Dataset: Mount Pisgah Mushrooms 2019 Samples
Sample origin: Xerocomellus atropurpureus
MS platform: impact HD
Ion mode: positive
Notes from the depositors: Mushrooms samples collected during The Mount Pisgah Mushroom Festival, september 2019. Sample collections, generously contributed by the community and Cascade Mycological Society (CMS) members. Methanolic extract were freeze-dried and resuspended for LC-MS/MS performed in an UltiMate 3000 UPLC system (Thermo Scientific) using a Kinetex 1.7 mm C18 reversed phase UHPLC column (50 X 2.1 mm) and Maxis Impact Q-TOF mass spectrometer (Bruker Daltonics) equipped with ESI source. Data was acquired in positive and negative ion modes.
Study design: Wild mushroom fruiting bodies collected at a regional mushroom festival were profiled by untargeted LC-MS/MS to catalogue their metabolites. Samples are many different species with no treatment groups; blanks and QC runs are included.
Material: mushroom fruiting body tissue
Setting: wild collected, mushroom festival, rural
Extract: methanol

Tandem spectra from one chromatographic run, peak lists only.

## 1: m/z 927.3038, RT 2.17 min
189.0722 52
213.0616 45
217.0699 49
231.0852 47
277.0947 87
295.1048 100
405.1443 45
451.1541 57
469.1642 67
487.1725 50

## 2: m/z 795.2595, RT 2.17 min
117.0298 47
175.0573 41
189.0719 76
203.0893 36
217.0705 33
231.0852 69
249.0958 39
259.0843 38
277.0952 100
295.1068 52

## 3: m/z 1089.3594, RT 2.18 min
189.0728 48
231.0866 39
277.0938 79
295.1059 100
313.1181 40
353.1140 57
405.1469 60
451.1542 52
469.1659 95
487.1768 91

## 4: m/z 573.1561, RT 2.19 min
91.0119 20
115.0139 22
127.0161 21
272.0601 44
330.0613 21
479.0643 24
483.1205 60
492.1288 100
525.1284 30
543.1367 21

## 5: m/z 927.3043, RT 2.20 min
189.0721 66
217.0684 52
231.0865 55
249.0962 52
277.0931 100
295.1058 91
353.1125 54
405.1457 69
451.1520 50
469.1664 52

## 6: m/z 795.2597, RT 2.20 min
140.9949 43
189.0729 68
213.0613 50
217.0674 41
231.0857 64
235.0807 36
249.0974 38
259.0822 37
277.0941 100
295.1052 52

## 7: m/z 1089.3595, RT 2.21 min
189.0728 47
217.0693 42
231.0855 44
277.0939 72
295.1053 100
353.1138 55
405.1466 58
451.1550 50
469.1655 80
487.1769 84

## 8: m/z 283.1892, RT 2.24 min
110.0464 2
151.0656 6
152.0735 5
166.0907 2
213.1069 13
214.1096 3
221.1482 8
222.1570 14
223.1619 3
283.1894 100

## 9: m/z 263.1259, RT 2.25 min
85.0028 6
103.0274 12
110.0445 7
116.0468 24
120.0571 100
121.0605 7
158.0421 7
161.0279 8
162.0373 10
185.0786 6

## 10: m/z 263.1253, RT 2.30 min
70.0369 8
103.0273 13
105.0431 18
116.0463 39
120.0570 100
121.0591 10
161.0368 9
162.0354 6
175.0656 7
185.0779 8

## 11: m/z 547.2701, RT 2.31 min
72.0525 13
110.0462 17
129.0792 24
173.0369 56
201.1059 14
219.1174 52
230.0620 100
231.0668 16
301.1386 34
329.1351 22

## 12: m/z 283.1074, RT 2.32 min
126.0019 21
127.0085 15
161.0266 18
162.0342 72
170.0529 15
173.0512 18
185.0793 100
229.0720 19
229.1016 27
251.0969 22
